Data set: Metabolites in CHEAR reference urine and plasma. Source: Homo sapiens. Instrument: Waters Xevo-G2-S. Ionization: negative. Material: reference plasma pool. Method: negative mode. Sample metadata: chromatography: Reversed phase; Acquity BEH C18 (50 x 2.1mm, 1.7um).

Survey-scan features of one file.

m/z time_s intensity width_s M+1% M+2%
640.465 168 1.2e4 5 - -
932.124 168 1.2e4 7 - -
638.459 168 1.1e4 4 - -
1153.922 168 1.0e4 5 - -
1079.988 168 9.0e3 7 - -
965.115 168 8.1e3 4 - -
1007.072 168 7.4e3 6 - -
998.068 168 7.4e3 10 - -
238.078 168 7.2e3 7 - -
745.333 168 5.4e3 5 - -
1039.068 168 4.9e3 6 - -
1007.158 168 2.4e3 7 - -
338.690 169 1.4e4 5 - -
1117.985 169 1.4e4 4 - -
1076.019 169 1.3e4 5 78 -
1115.996 169 1.2e4 4 - -
786.262 169 1.2e4 5 - -
184.832 169 1.1e4 6 - -
1005.057 169 1.0e4 4 - -
488.551 169 1.0e4 4 - -
182.835 169 1.0e4 7 - -
929.172 169 9.9e3 4 - -
1042.024 169 9.9e3 5 - -
1157.966 169 9.0e3 4 - -
742.334 169 8.0e3 4 - -
412.623 169 8.0e3 4 - -
927.159 169 7.9e3 5 - -
741.321 169 7.7e3 7 - -
822.264 169 7.5e3 4 - -
1159.959 169 7.3e3 6 - -
743.338 169 7.3e3 3 - -
1157.914 169 7.2e3 4 - -
1147.965 169 6.6e3 5 - -
929.132 169 5.7e3 4 - -
1007.048 169 5.6e3 8 - -
186.829 169 5.0e3 6 - -
432.645 169 4.8e3 9 - -
1009.063 169 4.6e3 3 - -
264.755 169 4.6e3 5 - -
1038.067 169 4.2e3 5 - -
